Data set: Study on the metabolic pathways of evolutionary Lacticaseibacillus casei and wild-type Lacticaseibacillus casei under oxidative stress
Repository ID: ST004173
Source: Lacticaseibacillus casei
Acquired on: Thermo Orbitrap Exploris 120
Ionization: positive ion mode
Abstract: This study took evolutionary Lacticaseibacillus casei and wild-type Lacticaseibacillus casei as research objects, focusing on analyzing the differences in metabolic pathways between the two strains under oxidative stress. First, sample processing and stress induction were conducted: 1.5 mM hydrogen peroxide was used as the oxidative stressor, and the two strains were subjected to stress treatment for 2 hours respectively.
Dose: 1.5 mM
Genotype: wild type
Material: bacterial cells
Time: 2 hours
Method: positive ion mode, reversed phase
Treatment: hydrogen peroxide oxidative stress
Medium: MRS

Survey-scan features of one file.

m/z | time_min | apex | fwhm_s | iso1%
384.2355 | 3.89 | 2.4e6 | 6 | -
580.3378 | 3.89 | 2.3e6 | 2 | -
831.4878 | 3.89 | 1.2e7 | 2 | 80
603.3590 | 3.89 | 7.1e6 | 3 | 57
840.0010 | 3.89 | 7.0e6 | 3 | 110
538.3304 | 3.89 | 5.4e6 | 3 | 58
471.2800 | 3.89 | 4.5e6 | 2 | 68
725.9215 | 3.89 | 4.4e6 | 3 | 111
558.6636 | 3.89 | 4.2e6 | 2 | 82
620.3874 | 3.89 | 4.1e6 | 4 | 69
748.4352 | 3.89 | 3.5e6 | 3 | -
795.4716 | 3.89 | 3.1e6 | 4 | 116
457.2845 | 3.89 | 3.0e6 | 3 | -
611.8734 | 3.89 | 2.9e6 | 2 | 77
560.3370 | 3.90 | 1.4e7 | 3 | 66
566.0116 | 3.90 | 8.0e6 | 3 | 101
577.3672 | 3.90 | 5.2e6 | 2 | 70
862.0143 | 3.90 | 4.3e6 | 3 | 107
465.7963 | 3.90 | 3.7e6 | 2 | -
588.0142 | 3.90 | 3.1e6 | 3 | -
568.8538 | 3.90 | 2.9e6 | 2 | -
850.9911 | 3.90 | 2.5e6 | 2 | 127
507.8067 | 3.90 | 2.4e6 | 2 | -
499.2932 | 3.90 | 2.2e6 | 3 | -
476.9555 | 3.90 | 2.0e6 | 3 | -
571.6872 | 3.90 | 1.3e7 | 3 | 106
736.9435 | 3.90 | 1.2e7 | 2 | 83
575.0119 | 3.90 | 8.5e6 | 3 | 101
485.9556 | 3.90 | 7.0e6 | 3 | 72
625.3708 | 3.90 | 5.8e6 | 3 | 67
642.4004 | 3.90 | 5.0e6 | 3 | 71
474.3096 | 3.90 | 4.6e6 | 2 | 42
573.3387 | 3.90 | 3.9e6 | 3 | 73
491.6309 | 3.90 | 3.8e6 | 2 | 58
465.2857 | 3.90 | 2.2e6 | 6 | -
560.8421 | 3.90 | 2.2e6 | 3 | -
610.7100 | 3.90 | 2.0e6 | 3 | -
750.4432 | 3.91 | 1.4e7 | 3 | 75
586.3630 | 3.91 | 1.3e7 | 3 | 93
870.5273 | 3.91 | 1.2e7 | 3 | 84
601.0384 | 3.91 | 9.3e6 | 3 | -
284.1394 | 3.91 | 7.9e6 | 2 | -
853.5009 | 3.91 | 6.6e6 | 3 | 87
580.6874 | 3.91 | 6.1e6 | 3 | 87
747.9344 | 3.91 | 4.5e6 | 3 | -
502.9821 | 3.91 | 2.7e6 | 3 | -
884.0276 | 3.91 | 2.5e6 | 3 | 132
634.3850 | 3.91 | 2.3e6 | 4 | -
584.0117 | 3.91 | 1.3e7 | 3 | 88
500.6312 | 3.91 | 7.8e6 | 3 | 87
758.9565 | 3.91 | 7.5e6 | 3 | 87
889.4825 | 3.91 | 6.1e6 | 3 | 53
517.6577 | 3.91 | 3.9e6 | 3 | 66
506.3068 | 3.91 | 3.5e6 | 3 | -
590.8665 | 3.91 | 2.8e6 | 2 | -
588.3498 | 3.91 | 2.5e6 | 3 | -
582.3544 | 3.91 | 2.1e6 | 4 | 76
589.6877 | 3.92 | 5.4e6 | 3 | 100
83.0604 | 3.92 | 4.4e6 | 33 | -
875.5153 | 3.92 | 3.2e6 | 3 | 100
599.3815 | 3.92 | 3.0e6 | 2 | 75
511.9824 | 3.92 | 2.1e6 | 3 | 96
529.8204 | 3.92 | 2.1e6 | 2 | -
601.3729 | 3.92 | 9.4e6 | 3 | -
772.4568 | 3.92 | 9.2e6 | 3 | 77
515.3066 | 3.92 | 9.0e6 | 3 | 76
598.6872 | 3.92 | 8.7e6 | 3 | 103
892.5407 | 3.92 | 6.8e6 | 3 | 85
647.3853 | 3.92 | 5.9e6 | 3 | 71
664.4128 | 3.92 | 5.8e6 | 3 | 75
780.9695 | 3.92 | 5.1e6 | 3 | 95
914.5534 | 3.92 | 4.4e6 | 3 | 83
595.3632 | 3.92 | 4.3e6 | 3 | 100
520.9822 | 3.92 | 4.0e6 | 3 | 63
610.0382 | 3.92 | 3.8e6 | 2 | 85
769.9477 | 3.92 | 2.9e6 | 3 | 118
496.3224 | 3.92 | 2.5e6 | 2 | -
615.7138 | 3.93 | 8.4e6 | 2 | 83
686.4263 | 3.93 | 7.1e6 | 3 | 67
630.3899 | 3.93 | 6.4e6 | 3 | 88
604.3633 | 3.93 | 6.1e6 | 4 | 60
532.3330 | 3.93 | 5.6e6 | 3 | 85
669.3980 | 3.93 | 4.7e6 | 3 | 80
601.7073 | 3.93 | 3.8e6 | 4 | -
446.2477 | 3.93 | 3.4e6 | 3 | -
621.3939 | 3.93 | 3.4e6 | 2 | 71
802.9826 | 3.93 | 3.2e6 | 3 | 103
791.9605 | 3.93 | 2.9e6 | 2 | 74
526.6578 | 3.93 | 2.8e6 | 3 | -
602.6897 | 3.93 | 2.6e6 | 3 | 88
619.0387 | 3.93 | 2.5e6 | 4 | -
619.7070 | 3.93 | 2.0e6 | 2 | -
897.5277 | 3.93 | 2.0e6 | 3 | 90
612.8813 | 3.93 | 1.9e6 | 2 | 52
811.4958 | 3.93 | 1.1e7 | 3 | 78
529.9821 | 3.93 | 8.6e6 | 2 | 75
794.4698 | 3.93 | 6.5e6 | 3 | 65
547.0087 | 3.93 | 6.3e6 | 3 | 76
535.6578 | 3.93 | 3.3e6 | 3 | 90
628.0383 | 3.93 | 3.2e6 | 3 | 31
